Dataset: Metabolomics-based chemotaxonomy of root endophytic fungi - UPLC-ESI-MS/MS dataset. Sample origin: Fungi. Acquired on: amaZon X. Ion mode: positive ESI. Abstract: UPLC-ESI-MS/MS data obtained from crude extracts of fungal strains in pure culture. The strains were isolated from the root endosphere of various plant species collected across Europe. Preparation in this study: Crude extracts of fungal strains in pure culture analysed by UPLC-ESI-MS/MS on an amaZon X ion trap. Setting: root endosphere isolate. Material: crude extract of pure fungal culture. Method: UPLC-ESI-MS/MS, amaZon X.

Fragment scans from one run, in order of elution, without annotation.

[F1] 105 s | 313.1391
Peak: 109.1282 / 423
Peak: 119.0839 / 216
Peak: 123.0567 / 382
Peak: 142.1156 / 387
Peak: 143.1696 / 272
Peak: 157.0214 / 260
Peak: 177.1468 / 289
Peak: 235.9900 / 496
Peak: 248.3027 / 331
Peak: 253.9369 / 999
Peak: 257.2452 / 704
Peak: 265.9904 / 364
Peak: 266.7116 / 254
Peak: 271.0231 / 323
Peak: 278.8460 / 771
Peak: 283.8344 / 327
Peak: 290.8054 / 323
Peak: 294.0814 / 861
Peak: 296.3042 / 764
Peak: 297.1466 / 608
Peak: 302.8345 / 336
Peak: 310.8344 / 268

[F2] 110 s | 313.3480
Peak: 122.9907 / 516
Peak: 149.1319 / 382
Peak: 157.0532 / 568
Peak: 163.0522 / 330
Peak: 180.9896 / 549
Peak: 182.0913 / 740
Peak: 211.0289 / 999
Peak: 211.1835 / 752
Peak: 212.2409 / 441
Peak: 239.1155 / 353
Peak: 253.0727 / 841
Peak: 254.0530 / 774
Peak: 257.2964 / 839
Peak: 268.1331 / 865
Peak: 278.0874 / 971
Peak: 289.8361 / 639
Peak: 293.1156 / 637
Peak: 295.1171 / 546
Peak: 296.2396 / 501
Peak: 297.1464 / 750
Peak: 298.2092 / 522
Peak: 308.9597 / 334

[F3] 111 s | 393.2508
Peak: 169.1782 / 277
Peak: 183.1156 / 250
Peak: 204.8969 / 262
Peak: 213.1158 / 364
Peak: 229.2320 / 296
Peak: 253.2259 / 523
Peak: 260.2457 / 377
Peak: 265.0561 / 275
Peak: 266.3011 / 303
Peak: 268.2332 / 999
Peak: 270.2100 / 273
Peak: 292.1158 / 266
Peak: 303.6778 / 254
Peak: 334.0220 / 238
Peak: 335.3799 / 339
Peak: 349.1179 / 323
Peak: 371.0305 / 337
Peak: 375.2481 / 288
Peak: 376.1450 / 572
Peak: 376.4137 / 438
Peak: 377.2268 / 293
Peak: 378.9578 / 588

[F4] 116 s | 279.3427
Peak: 148.9926 / 449
Peak: 173.0529 / 469
Peak: 189.9879 / 223
Peak: 193.0788 / 262
Peak: 197.9907 / 235
Peak: 201.2404 / 217
Peak: 205.0025 / 218
Peak: 219.0143 / 999
Peak: 219.9838 / 282
Peak: 231.0698 / 282
Peak: 238.0527 / 240
Peak: 241.9595 / 194
Peak: 243.1343 / 280
Peak: 245.2072 / 370
Peak: 247.0219 / 252
Peak: 249.0215 / 181
Peak: 252.9909 / 206
Peak: 260.2881 / 319
Peak: 261.1429 / 226
Peak: 262.0676 / 190
Peak: 262.9235 / 295
Peak: 263.2646 / 209

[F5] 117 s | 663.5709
Peak: 364.1166 / 60
Peak: 437.7250 / 41
Peak: 495.0725 / 71
Peak: 495.2718 / 57
Peak: 496.0824 / 64
Peak: 501.4905 / 45
Peak: 551.2782 / 918
Peak: 552.2540 / 256
Peak: 552.6238 / 48
Peak: 561.0990 / 48
Peak: 599.1273 / 46
Peak: 600.1296 / 43
Peak: 606.9185 / 80
Peak: 607.2684 / 999
Peak: 608.3021 / 562
Peak: 609.2881 / 54
Peak: 617.9542 / 67
Peak: 618.2788 / 53
Peak: 631.2528 / 45
Peak: 644.7577 / 49
Peak: 645.9528 / 43
Peak: 646.9167 / 48

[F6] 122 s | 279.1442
Peak: 121.0732 / 233
Peak: 149.0433 / 387
Peak: 152.9901 / 261
Peak: 161.0844 / 275
Peak: 167.1469 / 698
Peak: 179.9966 / 225
Peak: 181.1191 / 336
Peak: 190.0844 / 241
Peak: 205.8966 / 190
Peak: 215.1175 / 220
Peak: 216.9601 / 299
Peak: 218.9261 / 500
Peak: 233.9074 / 196
Peak: 235.0842 / 223
Peak: 243.2440 / 225
Peak: 245.1470 / 231
Peak: 247.2095 / 326
Peak: 248.9930 / 269
Peak: 260.0863 / 999
Peak: 261.1969 / 741
Peak: 262.1785 / 253
Peak: 263.2485 / 400

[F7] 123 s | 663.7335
Peak: 250.1325 / 99
Peak: 495.2348 / 264
Peak: 496.2609 / 86
Peak: 551.2739 / 560
Peak: 551.5003 / 209
Peak: 552.3049 / 293
Peak: 600.2421 / 71
Peak: 607.2975 / 999
Peak: 607.5170 / 134
Peak: 608.3030 / 483
Peak: 609.1749 / 102
Peak: 609.3494 / 61
Peak: 617.2737 / 56
Peak: 617.8662 / 81
Peak: 621.4600 / 75
Peak: 629.9604 / 58
Peak: 637.9482 / 75
Peak: 641.8416 / 75
Peak: 642.3346 / 74
Peak: 644.7460 / 67
Peak: 646.3274 / 97
Peak: 655.2454 / 62

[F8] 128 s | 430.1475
Peak: 200.2094 / 173
Peak: 263.2108 / 212
Peak: 271.0532 / 148
Peak: 306.2402 / 162
Peak: 310.0808 / 424
Peak: 315.9911 / 205
Peak: 316.2766 / 208
Peak: 331.2430 / 348
Peak: 338.0554 / 315
Peak: 368.2718 / 181
Peak: 376.8070 / 247
Peak: 384.0017 / 232
Peak: 385.0821 / 451
Peak: 387.8517 / 234
Peak: 393.9283 / 167
Peak: 403.4173 / 217
Peak: 405.1780 / 220
Peak: 410.8343 / 404
Peak: 411.2692 / 172
Peak: 412.2569 / 999
Peak: 413.2686 / 508
Peak: 413.7674 / 244

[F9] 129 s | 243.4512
Peak: 132.0222 / 216
Peak: 135.0897 / 251
Peak: 137.1154 / 127
Peak: 147.0515 / 89
Peak: 159.1148 / 63
Peak: 165.0054 / 877
Peak: 165.1864 / 491
Peak: 171.1469 / 284
Peak: 186.1154 / 222
Peak: 187.1468 / 150
Peak: 191.2093 / 172
Peak: 206.2526 / 181
Peak: 209.0530 / 402
Peak: 215.1170 / 174
Peak: 223.9280 / 188
Peak: 225.0842 / 320
Peak: 225.8670 / 93
Peak: 226.1487 / 258
Peak: 226.9905 / 113
Peak: 228.0279 / 999
Peak: 229.0599 / 515
Peak: 241.9089 / 346

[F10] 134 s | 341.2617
Peak: 136.1786 / 311
Peak: 141.1777 / 303
Peak: 144.9604 / 443
Peak: 209.1777 / 614
Peak: 230.9284 / 644
Peak: 249.1780 / 393
Peak: 282.2296 / 385
Peak: 285.0976 / 776
Peak: 286.3342 / 422
Peak: 295.2094 / 430
Peak: 296.0807 / 953
Peak: 297.1773 / 297
Peak: 299.8971 / 447
Peak: 300.9594 / 440
Peak: 307.1158 / 500
Peak: 308.1777 / 262
Peak: 321.8973 / 293
Peak: 322.3289 / 392
Peak: 323.0993 / 519
Peak: 324.9988 / 999
Peak: 325.8656 / 988
Peak: 327.8033 / 473

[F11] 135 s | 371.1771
Peak: 110.8655 / 190
Peak: 111.0928 / 489
Peak: 129.0730 / 999
Peak: 147.1438 / 729
Peak: 168.2093 / 196
Peak: 227.1467 / 310
Peak: 235.9409 / 763
Peak: 240.9872 / 337
Peak: 254.2719 / 277
Peak: 258.1784 / 198
Peak: 259.0593 / 861
Peak: 259.2039 / 299
Peak: 275.2090 / 179
Peak: 286.9906 / 256
Peak: 328.0321 / 175
Peak: 352.2420 / 252
Peak: 353.9767 / 268
Peak: 354.2042 / 301
Peak: 354.9641 / 333
Peak: 355.1535 / 377
Peak: 355.9307 / 317
Peak: 356.9388 / 177

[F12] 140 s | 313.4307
Peak: 103.0842 / 999
Peak: 109.1070 / 528
Peak: 154.1780 / 545
Peak: 173.0569 / 625
Peak: 192.1778 / 438
Peak: 198.1471 / 407
Peak: 226.0532 / 600
Peak: 233.9906 / 716
Peak: 239.2047 / 961
Peak: 252.0219 / 499
Peak: 257.1310 / 862
Peak: 266.0209 / 307
Peak: 266.3141 / 546
Peak: 267.2083 / 316
Peak: 271.1625 / 735
Peak: 285.0844 / 370
Peak: 294.2615 / 766
Peak: 295.0820 / 728
Peak: 296.2393 / 413
Peak: 296.8698 / 374
Peak: 297.1719 / 985
Peak: 297.8530 / 403

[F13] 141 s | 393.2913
Peak: 151.1782 / 302
Peak: 157.1465 / 241
Peak: 172.0532 / 188
Peak: 235.1715 / 278
Peak: 242.1782 / 173
Peak: 249.1154 / 194
Peak: 262.1468 / 229
Peak: 267.1081 / 493
Peak: 268.0924 / 999
Peak: 269.1505 / 539
Peak: 271.2354 / 351
Peak: 282.1720 / 310
Peak: 335.1975 / 269
Peak: 345.7731 / 184
Peak: 352.0844 / 256
Peak: 353.7476 / 169
Peak: 357.4038 / 199
Peak: 370.0688 / 650
Peak: 373.1338 / 240
Peak: 374.9266 / 401
Peak: 375.2998 / 352
Peak: 376.1796 / 546

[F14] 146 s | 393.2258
Peak: 184.9605 / 354
Peak: 199.0844 / 541
Peak: 251.1299 / 338
Peak: 268.0850 / 999
Peak: 274.1470 / 310
Peak: 280.1225 / 494
Peak: 281.0919 / 358
Peak: 284.3344 / 272
Peak: 335.1837 / 324
Peak: 347.0240 / 365
Peak: 347.9291 / 284
Peak: 352.1030 / 342
Peak: 360.1845 / 279
Peak: 371.9610 / 752
Peak: 372.4510 / 400
Peak: 373.4593 / 383
Peak: 373.9279 / 421
Peak: 375.1486 / 482
Peak: 375.8392 / 270
Peak: 376.3982 / 297
Peak: 382.4019 / 297
Peak: 390.8365 / 305

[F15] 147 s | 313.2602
Peak: 109.1411 / 344
Peak: 135.0843 / 319
Peak: 153.1730 / 255
Peak: 163.1467 / 297
Peak: 173.1783 / 239
Peak: 183.0531 / 358
Peak: 210.8345 / 281
Peak: 238.8655 / 260
Peak: 244.1156 / 671
Peak: 248.1157 / 245
Peak: 249.9685 / 567
Peak: 250.9903 / 268
Peak: 253.0244 / 500
Peak: 257.1486 / 641
Peak: 267.0966 / 426
Peak: 269.8348 / 889
Peak: 271.7725 / 263
Peak: 293.9588 / 749
Peak: 295.9943 / 999
Peak: 297.2303 / 365
Peak: 308.1160 / 397
Peak: 311.2477 / 527

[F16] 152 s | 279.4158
Peak: 106.9590 / 290
Peak: 145.1153 / 249
Peak: 157.0842 / 235
Peak: 177.0328 / 256
Peak: 180.0498 / 642
Peak: 181.1841 / 374
Peak: 186.1158 / 414
Peak: 191.1556 / 270
Peak: 205.9771 / 606
Peak: 213.0218 / 524
Peak: 219.0292 / 999
Peak: 219.1744 / 421
Peak: 219.9301 / 195
Peak: 233.1733 / 250
Peak: 238.0217 / 215
Peak: 245.0544 / 319
Peak: 249.3029 / 206
Peak: 260.0213 / 249
Peak: 261.2655 / 696
Peak: 262.1159 / 566
Peak: 263.2501 / 408
Peak: 263.9592 / 228

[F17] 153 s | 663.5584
Peak: 377.2413 / 46
Peak: 495.2770 / 51
Peak: 496.3291 / 140
Peak: 551.2681 / 549
Peak: 551.5665 / 92
Peak: 552.3265 / 191
Peak: 552.7670 / 93
Peak: 589.0542 / 49
Peak: 598.8442 / 48
Peak: 600.1183 / 45
Peak: 601.5451 / 44
Peak: 607.2598 / 999
Peak: 607.4005 / 116
Peak: 607.5554 / 82
Peak: 608.3160 / 295
Peak: 608.5465 / 44
Peak: 609.2638 / 82
Peak: 613.9601 / 42
Peak: 617.9386 / 39
Peak: 643.5247 / 58
Peak: 643.8929 / 42
Peak: 644.7982 / 55

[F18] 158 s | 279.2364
Peak: 111.0844 / 215
Peak: 125.9291 / 227
Peak: 148.9516 / 999
Peak: 178.2092 / 228
Peak: 179.9970 / 220
Peak: 181.9906 / 157
Peak: 193.9592 / 140
Peak: 201.0530 / 314
Peak: 201.9319 / 733
Peak: 208.1155 / 163
Peak: 218.0214 / 127
Peak: 219.0590 / 715
Peak: 223.0219 / 264
Peak: 231.1468 / 448
Peak: 233.9155 / 398
Peak: 236.9280 / 144
Peak: 238.9114 / 250
Peak: 245.1464 / 462
Peak: 250.9903 / 185
Peak: 252.1505 / 276
Peak: 261.0956 / 618
Peak: 262.0883 / 907

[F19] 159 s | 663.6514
Peak: 281.9595 / 59
Peak: 408.2126 / 57
Peak: 461.9905 / 63
Peak: 495.1395 / 158
Peak: 551.2318 / 496
Peak: 551.4963 / 100
Peak: 552.2996 / 296
Peak: 553.2858 / 176
Peak: 599.1415 / 66
Peak: 602.0375 / 56
Peak: 602.6612 / 57
Peak: 607.2760 / 999
Peak: 607.5765 / 56
Peak: 608.0456 / 70
Peak: 608.3298 / 252
Peak: 608.7750 / 72
Peak: 618.2955 / 95
Peak: 624.2437 / 71
Peak: 643.3228 / 63
Peak: 643.8858 / 72
Peak: 644.7765 / 88
Peak: 646.1191 / 88

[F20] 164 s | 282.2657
Peak: 107.0589 / 59
Peak: 121.1068 / 185
Peak: 123.1231 / 58
Peak: 137.1147 / 165
Peak: 139.1271 / 251
Peak: 146.9593 / 54
Peak: 149.1114 / 161
Peak: 165.1863 / 130
Peak: 177.2093 / 103
Peak: 180.9667 / 133
Peak: 194.7717 / 71
Peak: 206.1514 / 63
Peak: 208.8966 / 55
Peak: 220.7481 / 101
Peak: 237.0133 / 135
Peak: 247.2642 / 465
Peak: 248.2159 / 219
Peak: 257.9907 / 100
Peak: 262.9223 / 87
Peak: 263.9869 / 95
Peak: 265.2038 / 999
Peak: 266.2198 / 215

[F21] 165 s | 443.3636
Peak: 228.1312 / 570
Peak: 245.1077 / 999
Peak: 246.9401 / 187
Peak: 254.0842 / 322
Peak: 261.0531 / 164
Peak: 308.1333 / 234
Peak: 310.0053 / 184
Peak: 311.0539 / 207
Peak: 344.9280 / 175
Peak: 347.0847 / 171
Peak: 380.0396 / 377
Peak: 382.0959 / 416
Peak: 396.0106 / 150
Peak: 397.8512 / 346
Peak: 401.3031 / 198
Peak: 404.0869 / 197
Peak: 424.0049 / 474
Peak: 425.1374 / 358
Peak: 425.9139 / 281
Peak: 427.0156 / 148
Peak: 435.3053 / 200
Peak: 435.5001 / 150

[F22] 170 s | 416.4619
Peak: 118.9971 / 257
Peak: 216.0314 / 267
Peak: 228.0347 / 469
Peak: 234.0298 / 376
Peak: 245.0403 / 391
Peak: 282.0974 / 289
Peak: 297.0219 / 242
Peak: 304.2014 / 501
Peak: 346.0217 / 247
Peak: 358.0805 / 297
Peak: 368.2417 / 304
Peak: 371.8123 / 325
Peak: 372.1230 / 240
Peak: 379.0227 / 252
Peak: 383.1703 / 403
Peak: 385.7405 / 230
Peak: 387.7801 / 376
Peak: 397.0245 / 681
Peak: 397.2627 / 305
Peak: 398.1314 / 999
Peak: 398.8491 / 243
Peak: 401.2716 / 275

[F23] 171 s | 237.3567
Peak: 108.1046 / 55
Peak: 118.0642 / 999
Peak: 149.9788 / 127
Peak: 173.0220 / 106
Peak: 176.9191 / 95
Peak: 177.8925 / 85
Peak: 178.1434 / 29
Peak: 181.0105 / 89
Peak: 181.9905 / 109
Peak: 193.0531 / 34
Peak: 195.0295 / 192
Peak: 207.1782 / 136
Peak: 207.8966 / 61
Peak: 208.9583 / 21
Peak: 209.2120 / 66
Peak: 214.0844 / 67
Peak: 218.9294 / 95
Peak: 219.9904 / 82

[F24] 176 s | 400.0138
Peak: 187.0219 / 41
Peak: 200.8553 / 67
Peak: 242.0220 / 79
Peak: 267.0391 / 66
Peak: 268.0243 / 134
Peak: 311.8596 / 44
Peak: 320.1408 / 52
Peak: 322.9915 / 170
Peak: 324.0650 / 65
Peak: 337.9954 / 54
Peak: 338.3683 / 47
Peak: 341.0529 / 43
Peak: 363.8716 / 144
Peak: 365.9908 / 67
Peak: 375.2095 / 48
Peak: 380.0289 / 65
Peak: 381.0573 / 999
Peak: 382.0340 / 808
Peak: 382.8168 / 111
Peak: 383.0648 / 120
Peak: 384.0745 / 245
Peak: 389.0218 / 45

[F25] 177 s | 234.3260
Peak: 132.1124 / 83
Peak: 147.0838 / 593
Peak: 156.0500 / 343
Peak: 158.0205 / 167
Peak: 160.8142 / 431
Peak: 163.1467 / 753
Peak: 170.9584 / 208
Peak: 173.0221 / 637
Peak: 187.0627 / 846
Peak: 187.9900 / 317
Peak: 188.9982 / 628
Peak: 190.0479 / 87
Peak: 191.8547 / 46
Peak: 196.8615 / 110
Peak: 205.1779 / 514
Peak: 207.9907 / 467
Peak: 210.8542 / 48
Peak: 211.8031 / 718
Peak: 216.2018 / 999
Peak: 218.9595 / 570

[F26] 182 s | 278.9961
Peak: 107.1467 / 363
Peak: 109.1147 / 348
Peak: 120.0830 / 336
Peak: 135.1398 / 290
Peak: 160.8969 / 273
Peak: 167.0530 / 320
Peak: 180.1262 / 274
Peak: 202.2403 / 266
Peak: 204.9090 / 580
Peak: 206.0844 / 253
Peak: 217.1609 / 480
Peak: 219.0186 / 272
Peak: 220.0195 / 264
Peak: 231.7407 / 251
Peak: 232.9903 / 515
Peak: 235.9905 / 377
Peak: 236.2168 / 286
Peak: 238.0529 / 308
Peak: 241.1060 / 298
Peak: 258.9962 / 999
Peak: 260.0465 / 696
Peak: 260.9630 / 531

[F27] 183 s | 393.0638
Peak: 149.1224 / 381
Peak: 211.0533 / 254
Peak: 252.8351 / 260
Peak: 256.8655 / 422
Peak: 267.1730 / 468
Peak: 268.1166 / 999
Peak: 269.1259 / 964
Peak: 279.0080 / 412
Peak: 284.0530 / 286
Peak: 296.3366 / 260
Peak: 322.9105 / 525
Peak: 330.0398 / 282
Peak: 332.0220 / 391
Peak: 345.9637 / 559
Peak: 356.1257 / 626
Peak: 365.2094 / 280
Peak: 371.7645 / 283
Peak: 374.0468 / 831
Peak: 376.0195 / 511
Peak: 376.3349 / 238
Peak: 377.1748 / 985
Peak: 380.8979 / 244

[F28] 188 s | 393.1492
Peak: 149.0323 / 449
Peak: 213.9903 / 272
Peak: 259.1781 / 250
Peak: 265.9905 / 347
Peak: 267.1487 / 653
Peak: 268.0707 / 999
Peak: 279.0917 / 253
Peak: 281.0841 / 621
Peak: 317.8970 / 248
Peak: 318.8655 / 310
Peak: 328.9280 / 313
Peak: 329.9725 / 516
Peak: 335.2039 / 243
Peak: 347.9282 / 571
Peak: 351.9877 / 230
Peak: 352.8072 / 343
Peak: 357.1170 / 720
Peak: 364.0531 / 294
Peak: 375.8992 / 539
Peak: 376.1151 / 325
Peak: 377.1410 / 272
Peak: 384.1525 / 959

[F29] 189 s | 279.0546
Peak: 109.1467 / 194
Peak: 123.0836 / 187
Peak: 135.1155 / 180
Peak: 149.1147 / 394
Peak: 167.0216 / 205
Peak: 180.0355 / 854
Peak: 184.1662 / 484
Peak: 191.0431 / 864
Peak: 205.0227 / 240
Peak: 215.2408 / 368
Peak: 218.9771 / 878
Peak: 219.1293 / 318
Peak: 219.9343 / 295
Peak: 220.1139 / 707
Peak: 231.1784 / 180
Peak: 231.8655 / 178
Peak: 233.0050 / 444
Peak: 243.1469 / 334
Peak: 259.1512 / 999
Peak: 260.0137 / 859
Peak: 261.0988 / 278
Peak: 263.0672 / 474

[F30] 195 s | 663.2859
Peak: 495.1992 / 439
Peak: 549.2484 / 99
Peak: 551.2631 / 866
Peak: 551.7854 / 112
Peak: 552.2698 / 318
Peak: 570.6801 / 67
Peak: 571.7620 / 86
Peak: 585.9594 / 65
Peak: 594.7407 / 66
Peak: 600.8864 / 131
Peak: 607.3168 / 999
Peak: 608.3235 / 647
Peak: 616.7754 / 79
Peak: 633.0223 / 73
Peak: 638.8659 / 152
Peak: 639.4064 / 111
Peak: 643.9557 / 72
Peak: 644.7277 / 76
Peak: 645.1920 / 80
Peak: 651.9346 / 101
Peak: 653.6782 / 118
Peak: 654.7114 / 81

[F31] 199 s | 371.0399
Peak: 129.0781 / 999
Peak: 130.1287 / 455
Peak: 147.1355 / 747
Peak: 216.8970 / 288
Peak: 259.0837 / 777
Peak: 259.3027 / 340
Peak: 260.0607 / 240
Peak: 286.1783 / 266
Peak: 297.9375 / 294
Peak: 307.1758 / 409
Peak: 310.0845 / 312
Peak: 314.9921 / 250
Peak: 325.1245 / 270
Peak: 325.9284 / 305
Peak: 351.3353 / 276
Peak: 351.9802 / 699
Peak: 353.2158 / 418
Peak: 353.9309 / 384
Peak: 354.1372 / 256
Peak: 355.1376 / 241
Peak: 355.9832 / 342
Peak: 358.6789 / 304

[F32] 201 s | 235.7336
Peak: 108.0507 / 108
Peak: 118.0633 / 999
Peak: 123.0836 / 89
Peak: 143.0532 / 97
Peak: 161.1465 / 72
Peak: 175.8341 / 251
Peak: 177.1159 / 149
Peak: 188.9106 / 149
Peak: 189.9937 / 245
Peak: 191.0513 / 234
Peak: 193.2416 / 80
Peak: 195.0862 / 109
Peak: 199.0845 / 69
Peak: 199.8998 / 215
Peak: 200.0929 / 107
Peak: 203.9293 / 127
Peak: 207.9584 / 117
Peak: 209.1708 / 235
Peak: 216.9830 / 948
Peak: 218.0900 / 163
Peak: 218.9327 / 124
Peak: 219.9902 / 172

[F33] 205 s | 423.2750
Peak: 136.0219 / 362
Peak: 157.1171 / 387
Peak: 209.0091 / 527
Peak: 246.9991 / 542
Peak: 257.9673 / 521
Peak: 323.9182 / 475
Peak: 325.8656 / 333
Peak: 330.0847 / 632
Peak: 339.3344 / 416
Peak: 358.9949 / 379
Peak: 362.1382 / 568
Peak: 363.9563 / 594
Peak: 365.1166 / 710
Peak: 366.1688 / 367
Peak: 376.2101 / 331
Peak: 378.2441 / 334
Peak: 404.0099 / 955
Peak: 405.0988 / 582
Peak: 406.0813 / 999
Peak: 407.2534 / 885
Peak: 411.2092 / 715
Peak: 413.8969 / 386

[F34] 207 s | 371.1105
Peak: 111.0684 / 183
Peak: 129.0492 / 463
Peak: 133.0871 / 167
Peak: 147.0915 / 191
Peak: 177.1263 / 229
Peak: 206.8270 / 139
Peak: 236.0959 / 338
Peak: 240.7296 / 155
Peak: 250.9281 / 142
Peak: 258.9575 / 107
Peak: 259.1504 / 141
Peak: 259.8029 / 112
Peak: 265.1357 / 298
Peak: 283.0947 / 201
Peak: 307.2394 / 191
Peak: 338.9638 / 127
Peak: 352.1309 / 417
Peak: 353.0011 / 163
Peak: 354.0677 / 999
Peak: 354.9980 / 227
Peak: 355.1458 / 154
Peak: 363.4281 / 154

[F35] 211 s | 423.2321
Peak: 253.9281 / 522
Peak: 282.1782 / 424
Peak: 290.1278 / 598
Peak: 295.1034 / 666
Peak: 309.0371 / 456
Peak: 337.3378 / 457
Peak: 338.2753 / 412
Peak: 359.1425 / 441
Peak: 359.8970 / 689
Peak: 361.9948 / 579
Peak: 365.2124 / 562
Peak: 377.2051 / 437
Peak: 379.0335 / 410
Peak: 392.4602 / 518
Peak: 398.7721 / 494
Peak: 404.0261 / 999
Peak: 404.3676 / 462
Peak: 405.0485 / 557
Peak: 405.8519 / 619
Peak: 406.2014 / 540
Peak: 407.0741 / 993
Peak: 417.9249 / 440

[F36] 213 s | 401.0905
Peak: 145.0974 / 342
Peak: 177.0822 / 402
Peak: 207.0698 / 292
Peak: 215.1707 / 315
Peak: 228.1467 / 342
Peak: 239.0968 / 312
Peak: 256.0795 / 777
Peak: 289.1761 / 456
Peak: 313.0029 / 509
Peak: 329.9940 / 261
Peak: 337.7436 / 266
Peak: 338.1179 / 280
Peak: 351.1472 / 204
Peak: 357.0919 / 523
Peak: 366.0551 / 370
Peak: 367.1023 / 282
Peak: 369.1079 / 330
Peak: 372.1109 / 271
Peak: 382.0333 / 899
Peak: 383.0910 / 999
Peak: 384.2761 / 215
Peak: 385.0982 / 631

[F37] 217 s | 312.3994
Peak: 117.1209 / 29
Peak: 143.0332 / 20
Peak: 145.0644 / 660
Peak: 146.0756 / 65
Peak: 176.1139 / 22
Peak: 177.0235 / 999
Peak: 177.9985 / 107
Peak: 188.0632 / 548
Peak: 189.0664 / 74
Peak: 293.0614 / 39
Peak: 294.0271 / 45

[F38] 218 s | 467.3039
Peak: 157.0612 / 389
Peak: 218.0843 / 449
Peak: 281.1156 / 383
Peak: 305.7405 / 352
Peak: 321.0520 / 410
Peak: 332.0389 / 424
Peak: 334.1165 / 701
Peak: 335.1817 / 380
Peak: 355.0427 / 588
Peak: 405.9165 / 426
Peak: 423.1775 / 386
Peak: 426.9274 / 643
Peak: 433.1909 / 492
Peak: 443.7953 / 585
Peak: 447.9646 / 999
Peak: 448.9261 / 337
Peak: 449.4037 / 614
Peak: 450.8110 / 554
Peak: 451.1493 / 369
Peak: 456.0867 / 516
Peak: 459.5536 / 409
Peak: 460.7818 / 605

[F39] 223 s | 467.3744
Peak: 217.0222 / 147
Peak: 259.0836 / 212
Peak: 305.9055 / 202
Peak: 333.3052 / 226
Peak: 334.0644 / 228
Peak: 337.0846 / 163
Peak: 339.8985 / 204
Peak: 373.9913 / 156
Peak: 390.2169 / 397
Peak: 403.1174 / 141
Peak: 405.1159 / 272
Peak: 406.2001 / 284
Peak: 417.9642 / 347
Peak: 420.9702 / 151
Peak: 423.0822 / 454
Peak: 431.0733 / 153
Peak: 447.2628 / 223
Peak: 448.0125 / 999
Peak: 448.2272 / 145
Peak: 449.0679 / 541
Peak: 451.0574 / 289
Peak: 460.5530 / 201

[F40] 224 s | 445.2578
Peak: 133.0757 / 624
Peak: 145.1348 / 236
Peak: 177.1887 / 301
Peak: 195.1030 / 493
Peak: 220.0316 / 454
Peak: 236.9849 / 229
Peak: 245.0754 / 254
Peak: 251.1046 / 458
Peak: 273.0385 / 348
Peak: 274.0411 / 282
Peak: 275.0228 / 283
Peak: 295.1605 / 343
Peak: 339.1611 / 360
Peak: 357.2715 / 310
Peak: 380.9966 / 304
Peak: 384.1100 / 288
Peak: 400.2338 / 383
Peak: 401.1141 / 999
Peak: 426.0555 / 274
Peak: 428.0745 / 417
Peak: 428.2914 / 247
Peak: 429.1346 / 259

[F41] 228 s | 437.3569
Peak: 239.0856 / 242
Peak: 254.0029 / 469
Peak: 272.9905 / 383
Peak: 281.9280 / 539
Peak: 346.0530 / 305
Peak: 355.1097 / 301
Peak: 366.0530 / 393
Peak: 377.9683 / 886
Peak: 391.8976 / 427
Peak: 393.0951 / 416
Peak: 396.3342 / 247
Peak: 401.9762 / 328
Peak: 408.4279 / 321
Peak: 418.0549 / 594
Peak: 418.8835 / 586
Peak: 419.1182 / 999
Peak: 419.6744 / 310
Peak: 419.9985 / 423
Peak: 421.0471 / 690
Peak: 430.1469 / 309
Peak: 430.4933 / 284
Peak: 435.1158 / 296

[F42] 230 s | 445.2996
Peak: 133.1266 / 559
Peak: 177.0835 / 412
Peak: 195.0218 / 248
Peak: 239.1974 / 293
Peak: 257.0092 / 236
Peak: 278.1259 / 376
Peak: 280.1416 / 221
Peak: 283.1315 / 423
Peak: 295.1420 / 447
Peak: 310.1693 / 485
Peak: 312.0586 / 440
Peak: 401.2375 / 328
Peak: 403.8710 / 323
Peak: 406.0679 / 231
Peak: 413.0831 / 324
Peak: 417.8188 / 325
Peak: 426.1146 / 295
Peak: 427.0291 / 275
Peak: 428.1321 / 559
Peak: 429.1402 / 999
Peak: 429.8343 / 283
Peak: 430.0814 / 427

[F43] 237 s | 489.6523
Peak: 145.0627 / 379
Peak: 171.1296 / 303
Peak: 177.1211 / 999
Peak: 215.0871 / 530
Peak: 239.0701 / 684
Peak: 251.1892 / 303
Peak: 283.0678 / 606
Peak: 295.1063 / 747
Peak: 339.0339 / 412
Peak: 383.1734 / 419
Peak: 401.2259 / 762
Peak: 426.1268 / 253
Peak: 426.9588 / 296
Peak: 428.1035 / 259
Peak: 441.9339 / 310
Peak: 444.1094 / 250
Peak: 445.1662 / 709
Peak: 446.1451 / 280
Peak: 463.7406 / 262
Peak: 470.0711 / 292
Peak: 471.0373 / 671
Peak: 471.9844 / 434

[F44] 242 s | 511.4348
Peak: 405.0752 / 682
Peak: 424.1181 / 999
Peak: 428.4625 / 424
Peak: 431.1823 / 443
Peak: 463.3622 / 512
Peak: 465.8636 / 884
Peak: 468.7094 / 544
Peak: 469.1109 / 868
Peak: 469.8673 / 542
Peak: 477.8655 / 564
Peak: 480.9745 / 525
Peak: 483.8355 / 416
Peak: 488.3063 / 434
Peak: 491.7157 / 496
Peak: 492.0367 / 755
Peak: 492.5715 / 453
Peak: 493.0679 / 567
Peak: 493.3350 / 497
Peak: 494.1704 / 515
Peak: 495.4969 / 405
Peak: 501.2160 / 780
Peak: 501.4916 / 458

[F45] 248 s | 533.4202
Peak: 177.0829 / 951
Peak: 215.1543 / 858
Peak: 221.0709 / 763
Peak: 239.0671 / 999
Peak: 251.0653 / 353
Peak: 283.0676 / 473
Peak: 295.1878 / 818
Peak: 317.1227 / 393
Peak: 339.2349 / 440
Peak: 383.1638 / 792
Peak: 445.2011 / 762
Peak: 446.1088 / 348
Peak: 457.0435 / 343
Peak: 461.0325 / 403
Peak: 471.0968 / 584
Peak: 486.2070 / 581
Peak: 488.1044 / 353
Peak: 489.1635 / 569
Peak: 514.0350 / 522
Peak: 514.7485 / 335
Peak: 515.0798 / 738
Peak: 516.1554 / 583

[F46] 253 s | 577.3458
Peak: 176.9645 / 287
Peak: 183.2019 / 263
Peak: 189.0451 / 182
Peak: 211.1451 / 423
Peak: 215.1178 / 384
Peak: 239.0381 / 314
Peak: 251.1651 / 533
Peak: 283.1464 / 342
Peak: 309.0943 / 165
Peak: 326.1827 / 848
Peak: 327.2162 / 498
Peak: 339.1489 / 264
Peak: 427.2400 / 250
Peak: 461.2350 / 999
Peak: 462.2700 / 218
Peak: 471.1951 / 154
Peak: 490.8146 / 139
Peak: 515.2057 / 214
Peak: 533.2626 / 427
Peak: 534.1952 / 220
Peak: 557.8778 / 160
Peak: 560.9623 / 236

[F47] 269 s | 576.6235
Peak: 211.1487 / 419
Peak: 223.1155 / 118
Peak: 251.1156 / 459
Peak: 252.0751 / 124
Peak: 252.2236 / 94
Peak: 326.1747 / 999
Peak: 334.3232 / 99
Peak: 390.9467 / 111
Peak: 441.1509 / 108
Peak: 450.1566 / 159
Peak: 461.2647 / 725
Peak: 462.2551 / 167
Peak: 497.0186 / 93
Peak: 512.1052 / 217
Peak: 528.7405 / 92
Peak: 533.2869 / 114
Peak: 551.3969 / 129
Peak: 558.1095 / 297
Peak: 559.0353 / 139
Peak: 559.8120 / 113
Peak: 560.0469 / 134
Peak: 563.6790 / 91

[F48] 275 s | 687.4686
Peak: 495.1490 / 222
Peak: 524.8470 / 177
Peak: 573.1927 / 209
Peak: 584.6467 / 207
Peak: 624.1063 / 155
Peak: 624.9724 / 248
Peak: 639.8680 / 238
Peak: 641.0015 / 291
Peak: 641.8960 / 186
Peak: 644.1213 / 137
Peak: 645.1378 / 212
Peak: 646.6379 / 339
Peak: 650.9592 / 151
Peak: 652.0447 / 191
Peak: 664.3685 / 180
Peak: 667.8245 / 203
Peak: 668.7300 / 185
Peak: 669.0916 / 999
Peak: 669.8043 / 246
Peak: 670.0800 / 240
Peak: 670.7094 / 241
Peak: 679.2409 / 145

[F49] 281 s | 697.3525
Peak: 221.1027 / 30
Peak: 309.1562 / 26
Peak: 353.1032 / 35
Peak: 397.1594 / 23
Peak: 529.3088 / 30
Peak: 591.2567 / 50
Peak: 635.2776 / 26
Peak: 661.3091 / 28
Peak: 679.2827 / 999
Peak: 679.8351 / 28
Peak: 680.2855 / 366
Peak: 681.2764 / 130

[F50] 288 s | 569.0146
Peak: 230.0630 / 704
Peak: 231.0935 / 999
Peak: 329.1124 / 286
Peak: 369.2300 / 325
Peak: 375.0423 / 342
Peak: 382.1053 / 270
Peak: 397.6797 / 249
Peak: 454.1921 / 312
Peak: 503.9987 / 280
Peak: 508.0838 / 265
Peak: 509.1368 / 245
Peak: 521.0552 / 340
Peak: 527.5236 / 293
Peak: 531.2659 / 366
Peak: 532.1625 / 335
Peak: 541.4592 / 328
Peak: 545.1966 / 256
Peak: 550.0410 / 897
Peak: 550.8685 / 380
Peak: 551.1935 / 559
Peak: 551.9601 / 575
Peak: 561.6255 / 251

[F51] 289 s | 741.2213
Peak: 327.1637 / 59
Peak: 371.0638 / 64
Peak: 441.2480 / 53
Peak: 460.1627 / 99
Peak: 569.0516 / 74
Peak: 587.9608 / 57
Peak: 673.7827 / 49
Peak: 678.1010 / 94
Peak: 682.1456 / 60
Peak: 695.0516 / 64
Peak: 695.8813 / 60
Peak: 704.9914 / 67
Peak: 706.0294 / 65
Peak: 709.2451 / 96
Peak: 718.4285 / 75
Peak: 719.9440 / 60
Peak: 722.0902 / 94
Peak: 723.2596 / 999
Peak: 724.2709 / 357
Peak: 725.0675 / 62
Peak: 725.3176 / 54
Peak: 731.0405 / 109

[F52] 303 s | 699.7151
Peak: 430.0913 / 253
Peak: 523.0717 / 383
Peak: 566.0143 / 345
Peak: 569.2607 / 271
Peak: 626.1770 / 247
Peak: 635.6722 / 395
Peak: 638.1022 / 410
Peak: 640.2111 / 277
Peak: 653.9342 / 295
Peak: 655.0453 / 365
Peak: 663.8823 / 301
Peak: 664.8250 / 267
Peak: 671.2723 / 364
Peak: 679.2414 / 252
Peak: 679.9332 / 649
Peak: 680.7868 / 498
Peak: 681.3230 / 408
Peak: 681.5663 / 342
Peak: 681.8993 / 999
Peak: 683.1247 / 381
Peak: 690.3303 / 442
Peak: 691.3662 / 258

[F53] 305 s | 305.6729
Peak: 111.1518 / 92
Peak: 121.0844 / 72
Peak: 143.9908 / 50
Peak: 203.1784 / 53
Peak: 211.1232 / 74
Peak: 240.9525 / 76
Peak: 243.0199 / 102
Peak: 245.1776 / 59
Peak: 258.1191 / 111
Peak: 262.9280 / 47
Peak: 274.0644 / 87
Peak: 274.9323 / 999
Peak: 275.9035 / 72
Peak: 276.0512 / 79
Peak: 276.9059 / 114
Peak: 277.1154 / 79
Peak: 282.3355 / 60
Peak: 285.9946 / 112
Peak: 286.1801 / 119
Peak: 286.8844 / 98
Peak: 287.0889 / 193
Peak: 288.1074 / 238

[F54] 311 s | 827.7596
Peak: 291.1012 / 324
Peak: 292.1114 / 50
Peak: 559.2078 / 999
Peak: 560.1819 / 311
Peak: 561.2427 / 45

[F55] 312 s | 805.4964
Peak: 269.1088 / 382
Peak: 270.1674 / 62
Peak: 381.1960 / 48
Peak: 519.2496 / 29
Peak: 537.2374 / 999
Peak: 538.2046 / 222
Peak: 625.1140 / 28
Peak: 649.2629 / 39
Peak: 650.1907 / 34
Peak: 693.2527 / 101
Peak: 694.3447 / 34
Peak: 698.9592 / 21
Peak: 766.9225 / 23
Peak: 785.0179 / 22
Peak: 785.6211 / 27
Peak: 786.9722 / 20
Peak: 787.3201 / 236
Peak: 788.3625 / 77
Peak: 803.3123 / 43
Peak: 803.4908 / 31

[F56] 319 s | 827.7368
Peak: 291.1090 / 303
Peak: 292.1119 / 33
Peak: 559.2121 / 999
Peak: 560.1768 / 247
Peak: 560.3134 / 30
Peak: 561.1530 / 53
Peak: 598.8043 / 21
Peak: 639.3972 / 25
Peak: 749.1382 / 33
Peak: 762.9073 / 21
Peak: 763.9386 / 23
Peak: 765.2012 / 52
Peak: 791.2653 / 32
Peak: 807.1343 / 27
Peak: 808.0468 / 39
Peak: 808.7589 / 32
Peak: 809.2423 / 41
Peak: 809.6529 / 21
Peak: 810.2134 / 25
Peak: 811.1768 / 21
Peak: 818.2513 / 28

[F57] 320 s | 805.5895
Peak: 269.1948 / 999
Peak: 489.1055 / 447
Peak: 519.3546 / 346
Peak: 535.2264 / 390
Peak: 537.2032 / 802
Peak: 538.1649 / 441
Peak: 635.3369 / 585
Peak: 650.3324 / 482
Peak: 743.1490 / 554
Peak: 758.7922 / 366
Peak: 761.4308 / 413
Peak: 764.2687 / 790
Peak: 766.8032 / 373
Peak: 769.0644 / 384
Peak: 773.9306 / 383
Peak: 778.2351 / 480
Peak: 780.5905 / 391
Peak: 786.1086 / 724
Peak: 787.1815 / 635
Peak: 787.7682 / 687
Peak: 788.3427 / 571
Peak: 803.3191 / 435

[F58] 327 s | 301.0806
Peak: 107.0531 / 57
Peak: 121.1155 / 52
Peak: 135.0846 / 54
Peak: 170.0527 / 44
Peak: 170.8967 / 45
Peak: 187.1287 / 52
Peak: 200.9904 / 50
Peak: 202.0844 / 57
Peak: 207.0816 / 142
Peak: 212.1160 / 114
Peak: 221.0666 / 64
Peak: 227.2316 / 100
Peak: 257.0216 / 57
Peak: 258.9922 / 53
Peak: 264.1244 / 126
Peak: 267.7767 / 66
Peak: 281.2780 / 217
Peak: 282.1675 / 333
Peak: 282.9930 / 999
Peak: 283.1664 / 336
Peak: 283.9906 / 359
Peak: 285.0533 / 49

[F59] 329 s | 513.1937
Peak: 245.1070 / 426
Peak: 328.1593 / 230
Peak: 373.0603 / 320
Peak: 402.1078 / 246
Peak: 409.1011 / 204
Peak: 413.1345 / 385
Peak: 414.1449 / 290
Peak: 446.1407 / 260
Peak: 451.1953 / 263
Peak: 454.2310 / 255
Peak: 472.2736 / 217
Peak: 472.9322 / 242
Peak: 477.1458 / 240
Peak: 484.0807 / 205
Peak: 487.9637 / 203
Peak: 492.4493 / 274
Peak: 493.9543 / 474
Peak: 494.2450 / 433
Peak: 495.1463 / 901
Peak: 496.2282 / 836
Peak: 497.1683 / 228
Peak: 511.2307 / 999

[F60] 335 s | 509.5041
Peak: 295.2263 / 181
Peak: 309.1477 / 174
Peak: 311.0780 / 227
Peak: 346.1530 / 812
Peak: 362.1675 / 238
Peak: 410.1226 / 864
Peak: 411.0895 / 277
Peak: 428.2206 / 251
Peak: 432.0846 / 235
Peak: 438.0772 / 379
Peak: 439.0476 / 183
Peak: 445.2452 / 999
Peak: 446.1534 / 363
Peak: 463.0179 / 223
Peak: 467.2120 / 179
Peak: 481.1729 / 899
Peak: 482.1761 / 529
Peak: 490.2035 / 760
Peak: 491.0989 / 499
Peak: 491.8820 / 216
Peak: 492.1403 / 607
Peak: 493.2348 / 215
